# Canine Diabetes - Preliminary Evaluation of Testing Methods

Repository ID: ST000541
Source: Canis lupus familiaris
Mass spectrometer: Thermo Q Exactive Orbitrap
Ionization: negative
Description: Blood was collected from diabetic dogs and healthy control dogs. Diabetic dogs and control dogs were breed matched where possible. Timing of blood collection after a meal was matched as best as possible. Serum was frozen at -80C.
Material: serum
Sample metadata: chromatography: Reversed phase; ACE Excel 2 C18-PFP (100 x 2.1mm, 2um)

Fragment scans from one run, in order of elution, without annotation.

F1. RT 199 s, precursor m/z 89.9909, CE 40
60.9924:100
89.9911:5
61.9958:5

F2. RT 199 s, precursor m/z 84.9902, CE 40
57.9927:100

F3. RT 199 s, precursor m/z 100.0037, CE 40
72.9926:100
100.0037:13

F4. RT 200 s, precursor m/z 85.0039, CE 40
85.0039:100
57.9927:6
73.9741:1

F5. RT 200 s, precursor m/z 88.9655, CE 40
60.9924:100

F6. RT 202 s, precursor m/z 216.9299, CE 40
144.9458:100
90.9710:70
88.9877:6
55.9663:6
161.0009:6

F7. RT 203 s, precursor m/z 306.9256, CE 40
144.9456:100
90.9711:29
216.9304:14

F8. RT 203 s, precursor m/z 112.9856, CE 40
68.9952:100
112.9857:4

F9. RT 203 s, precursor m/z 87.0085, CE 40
87.0084:100
60.0928:5

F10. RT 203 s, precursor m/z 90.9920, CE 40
60.9925:100
62.9967:93
90.9921:83
61.9959:44
72.9925:22

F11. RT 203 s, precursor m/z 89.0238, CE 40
60.9924:100

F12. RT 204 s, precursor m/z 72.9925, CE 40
72.9926:100
50.1377:2
50.2261:2

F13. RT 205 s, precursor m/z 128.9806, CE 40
88.9878:100
110.9700:50
60.9926:20
66.2584:8
99.3485:8
94.3102:7
110.7480:7

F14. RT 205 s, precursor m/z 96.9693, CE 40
78.9585:100
96.9691:17
79.9570:2

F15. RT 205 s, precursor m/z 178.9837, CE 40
88.9876:100
60.9925:30
134.9681:14
59.0132:9
90.9979:8
134.9883:7
119.0503:7
71.0132:5
96.9885:3
163.0399:2

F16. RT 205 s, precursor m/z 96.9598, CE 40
78.9585:100
96.9600:49
79.9568:2

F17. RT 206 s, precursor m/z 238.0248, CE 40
180.0672:100
108.9788:36
163.0402:31
79.9571:22
236.2939:16
130.9442:16
112.9560:15
76.9698:15
119.0498:15
64.9303:15

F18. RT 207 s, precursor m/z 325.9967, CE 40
79.0514:100
107.4040:94
271.7294:94
271.9166:93
314.5334:91
59.2620:77

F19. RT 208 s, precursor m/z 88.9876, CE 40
60.9924:100
88.9876:63

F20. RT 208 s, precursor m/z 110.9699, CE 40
110.9700:100
59.9466:65
85.9894:60
80.7633:59
54.7268:59

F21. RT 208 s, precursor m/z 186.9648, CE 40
88.9876:100
60.9924:19
95.9577:4
109.8603:4
101.9470:3
96.0354:3

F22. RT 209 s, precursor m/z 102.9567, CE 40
59.0133:100
75.0082:5
82.9319:4
57.0001:4
77.0215:3

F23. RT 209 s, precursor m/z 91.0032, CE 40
62.9968:100
60.9925:98
61.9960:33
72.9926:28

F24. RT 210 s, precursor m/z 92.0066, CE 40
65.0139:100
62.9968:76
60.9926:19
72.9926:17

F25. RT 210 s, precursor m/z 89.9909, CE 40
60.9924:100
89.9911:6
61.9958:4

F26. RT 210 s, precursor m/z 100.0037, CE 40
72.9925:100
100.0037:13

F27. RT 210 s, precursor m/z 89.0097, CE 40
60.9924:100

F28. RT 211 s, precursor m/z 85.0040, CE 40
85.0039:100
57.9927:6
72.9647:1

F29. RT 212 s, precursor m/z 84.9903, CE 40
57.9927:100

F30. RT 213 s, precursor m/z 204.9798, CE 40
88.9877:100
125.0246:59
132.9944:22
61.0097:14
60.9926:13
204.9811:12
116.9774:11
125.8735:7
79.9571:7
125.1448:5

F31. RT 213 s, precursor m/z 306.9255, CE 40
144.9456:100
90.9711:33
216.9305:14

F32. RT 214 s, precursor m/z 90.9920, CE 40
62.9967:100
60.9925:80
90.9920:73
61.9959:46
72.9926:25

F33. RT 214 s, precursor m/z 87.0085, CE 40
87.0083:100
63.4800:5

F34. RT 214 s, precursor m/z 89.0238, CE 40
60.9924:100

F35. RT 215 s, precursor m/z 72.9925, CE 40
72.9926:100
53.8720:2

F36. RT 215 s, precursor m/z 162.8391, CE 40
162.8390:100
118.9929:49
72.9928:11
100.9878:11
73.0254:7
110.0416:6
119.9012:5

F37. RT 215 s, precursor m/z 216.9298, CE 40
144.9459:100
90.9709:68
88.9876:26
157.0141:8
119.9410:7
50.9379:6

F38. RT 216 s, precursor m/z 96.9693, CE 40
78.9585:100
96.9691:18
79.9568:2

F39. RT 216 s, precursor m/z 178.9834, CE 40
88.9878:100
60.9924:29
134.9682:12
74.9906:9
90.9979:7
59.0132:5
134.9879:3
71.0132:3
122.9590:2
96.9885:2

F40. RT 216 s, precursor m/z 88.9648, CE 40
60.9924:100

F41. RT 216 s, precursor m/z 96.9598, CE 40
78.9585:100
96.9599:46

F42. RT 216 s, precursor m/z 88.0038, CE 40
60.9925:100
69.5595:5
63.4442:4
71.2914:4
77.0920:4

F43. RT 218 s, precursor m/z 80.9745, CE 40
54.8479:100
74.7692:100

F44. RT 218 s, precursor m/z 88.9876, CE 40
60.9924:100
88.9876:67

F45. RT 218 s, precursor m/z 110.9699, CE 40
66.5895:100
54.2145:99
74.8108:97
68.2191:90

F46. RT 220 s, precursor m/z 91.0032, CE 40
60.9926:100
62.9968:67
72.9926:24
61.9961:22

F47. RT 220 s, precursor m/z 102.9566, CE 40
59.0131:100
83.9928:5
67.0628:4
88.9561:4

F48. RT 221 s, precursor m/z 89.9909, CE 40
60.9924:100
89.9912:5
61.9958:4

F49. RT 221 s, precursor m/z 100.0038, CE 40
72.9926:100
100.0037:14

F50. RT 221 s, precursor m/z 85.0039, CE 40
85.0039:100
57.9927:5
61.0477:1
60.0659:1

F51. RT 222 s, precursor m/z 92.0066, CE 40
62.9967:100
65.0138:68
72.9930:20
60.9926:17
83.1176:8
53.9169:7

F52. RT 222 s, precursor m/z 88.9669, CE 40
60.9925:100

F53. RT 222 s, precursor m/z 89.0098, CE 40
60.9924:100

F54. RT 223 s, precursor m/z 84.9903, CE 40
57.9927:100

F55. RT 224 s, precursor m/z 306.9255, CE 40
144.9456:100
90.9710:31
216.9306:14

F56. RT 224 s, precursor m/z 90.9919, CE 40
60.9924:100
62.9966:98
90.9922:83
61.9959:59
72.9925:29
62.9349:11

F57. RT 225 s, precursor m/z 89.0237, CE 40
60.9924:100

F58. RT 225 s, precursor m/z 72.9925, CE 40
72.9926:100
52.2697:2
58.1691:2

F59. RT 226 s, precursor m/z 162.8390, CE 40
75.0269:100
162.8389:34
118.9928:12
76.0303:8
72.9925:7
100.9881:3

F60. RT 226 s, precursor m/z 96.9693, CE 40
78.9585:100
96.9691:17

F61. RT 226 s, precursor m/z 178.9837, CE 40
88.9878:100
60.9924:32
134.9684:14
90.9978:9
134.9882:7
96.9888:5
59.0133:5
122.9595:2

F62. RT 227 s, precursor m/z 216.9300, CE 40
144.9456:100
90.9710:53
88.9879:14
138.1857:7
76.2464:7
50.2130:7
121.7949:7
52.3418:6

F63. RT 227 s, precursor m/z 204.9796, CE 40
88.9878:100
125.0245:30
61.0096:17
60.9926:14
72.0377:7
101.1357:7
154.1896:7

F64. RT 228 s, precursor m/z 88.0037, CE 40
60.9924:100
81.6080:6

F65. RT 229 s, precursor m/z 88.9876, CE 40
60.9925:100
88.9876:62

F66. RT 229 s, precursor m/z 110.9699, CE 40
110.9703:100
91.9343:60
68.0138:50
76.0021:46
78.0523:43

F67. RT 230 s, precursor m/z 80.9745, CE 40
57.5762:100

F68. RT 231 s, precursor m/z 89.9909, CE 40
60.9924:100
89.9911:6
61.9958:5

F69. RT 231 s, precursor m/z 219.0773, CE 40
118.9666:100
157.0777:66
172.9404:38
146.9613:28
90.9711:12
88.9875:4
144.9456:3
219.0775:3
178.1519:2
81.8954:2

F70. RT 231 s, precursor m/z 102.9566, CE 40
59.0133:100
74.9620:5
90.2143:5
94.7574:4
93.6355:4

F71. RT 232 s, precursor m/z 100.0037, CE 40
72.9925:100
100.0037:12

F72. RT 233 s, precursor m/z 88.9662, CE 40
60.9924:100

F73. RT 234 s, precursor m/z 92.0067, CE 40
65.0139:100
62.9967:75
72.9926:22
60.9924:19
85.9668:11

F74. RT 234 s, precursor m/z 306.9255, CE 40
144.9456:100
90.9711:29
216.9308:13

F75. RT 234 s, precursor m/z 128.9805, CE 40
88.9877:100
110.9701:69
60.9924:40
71.3145:9
84.5415:9
124.6473:9
114.2862:8

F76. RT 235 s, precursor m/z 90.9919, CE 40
62.9968:100
60.9924:93
90.9922:75
61.9960:45
72.9927:13

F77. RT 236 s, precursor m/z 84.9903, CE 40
57.9928:100
58.0499:14

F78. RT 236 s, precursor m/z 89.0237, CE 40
60.9924:100

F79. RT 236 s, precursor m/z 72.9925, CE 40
72.9927:100
63.2271:2
58.5787:2
61.2324:2

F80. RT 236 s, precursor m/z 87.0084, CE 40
87.0083:100
77.0898:5

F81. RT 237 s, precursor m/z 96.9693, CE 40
78.9585:100
96.9691:16
79.9567:2

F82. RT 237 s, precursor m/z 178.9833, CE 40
88.9877:100
60.9925:28
134.9684:15
90.9976:10
96.9888:9
134.9882:7
59.0131:3
122.9594:2
71.0132:2

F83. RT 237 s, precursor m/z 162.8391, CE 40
162.8390:100
118.9929:39
100.9878:13
72.9928:11

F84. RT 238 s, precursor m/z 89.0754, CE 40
60.9924:100

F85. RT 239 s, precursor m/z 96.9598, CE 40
78.9585:100
96.9599:43

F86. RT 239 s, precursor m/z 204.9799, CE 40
88.9878:100
132.9953:28
125.0246:19
60.9926:18
61.0096:15
114.9837:10
116.9775:9

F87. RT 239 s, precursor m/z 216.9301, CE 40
144.9458:100
90.9713:52
88.9876:22
66.0483:7

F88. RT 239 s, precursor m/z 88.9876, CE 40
60.9924:100
88.9876:63

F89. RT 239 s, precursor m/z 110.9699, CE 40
60.7861:100
59.1044:99
54.3307:89
50.4300:88

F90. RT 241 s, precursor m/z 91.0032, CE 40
62.9968:100
60.9925:97
61.9961:85
72.9926:22

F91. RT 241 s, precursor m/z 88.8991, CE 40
60.9924:100

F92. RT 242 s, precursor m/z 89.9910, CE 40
60.9924:100
89.9911:6
61.9958:4

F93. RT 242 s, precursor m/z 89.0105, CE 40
60.9924:100

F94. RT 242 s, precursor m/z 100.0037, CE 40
72.9925:100
100.0037:12

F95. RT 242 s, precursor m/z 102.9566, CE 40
59.0132:100
57.0338:5
99.8791:4
82.9698:4

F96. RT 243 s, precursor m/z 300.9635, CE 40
108.0218:100
188.9865:49
109.0295:45
80.9650:17
210.9687:16
156.9444:9
155.9476:4
176.2126:4
102.9468:4
79.9573:4

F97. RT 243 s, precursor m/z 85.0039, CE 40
85.0039:100
57.9927:8

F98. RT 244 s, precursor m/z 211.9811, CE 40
72.9928:100
78.1564:50
128.6054:43
59.6982:40
121.7197:40

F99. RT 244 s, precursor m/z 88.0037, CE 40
60.9925:100
68.8960:5
57.7457:4
52.1954:4
50.4932:4

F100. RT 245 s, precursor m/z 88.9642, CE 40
60.9924:100

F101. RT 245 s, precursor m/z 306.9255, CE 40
144.9456:100
90.9711:29
216.9307:13

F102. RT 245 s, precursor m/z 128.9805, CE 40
88.9875:100
110.9701:81
60.9926:20
54.8926:12

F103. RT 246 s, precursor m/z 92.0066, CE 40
65.0140:100
62.9968:95
72.9928:52
60.9924:17

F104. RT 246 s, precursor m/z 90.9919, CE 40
62.9967:100
60.9924:80
90.9921:79
61.9960:27
72.9928:19

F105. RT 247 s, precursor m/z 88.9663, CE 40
60.9924:100

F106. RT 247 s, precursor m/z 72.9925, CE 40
72.9926:100
59.8527:2

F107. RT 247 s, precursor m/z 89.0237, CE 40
60.9924:100

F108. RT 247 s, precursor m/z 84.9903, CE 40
57.9927:100

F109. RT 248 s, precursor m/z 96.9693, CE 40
78.9585:100
96.9691:18

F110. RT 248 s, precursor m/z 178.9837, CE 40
88.9876:100
60.9924:30
134.9680:13
59.0131:7
90.9978:7
96.9886:5
134.9878:3
122.9589:2

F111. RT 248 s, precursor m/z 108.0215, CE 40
108.0215:100
58.2294:39
50.9216:38
56.6366:37

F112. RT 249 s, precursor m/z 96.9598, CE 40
78.9585:100
96.9599:46

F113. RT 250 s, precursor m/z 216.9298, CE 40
144.9458:100
90.9710:60
88.9875:15
92.0810:9
196.1227:8
60.9924:8
209.2686:7

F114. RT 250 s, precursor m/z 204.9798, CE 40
88.9878:100
125.0244:32
61.0096:24
132.9950:19
114.9841:7
60.9925:7
116.9775:6
204.9814:6
68.0125:5
114.0349:5

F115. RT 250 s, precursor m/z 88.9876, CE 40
60.9924:100
88.9876:58

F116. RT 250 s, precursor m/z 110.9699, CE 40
110.9700:100
72.6663:53
73.7314:53
51.8173:49
93.4424:49

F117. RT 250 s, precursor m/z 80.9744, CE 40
65.5696:100
70.3645:98

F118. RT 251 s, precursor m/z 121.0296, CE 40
121.0298:100
61.6246:5
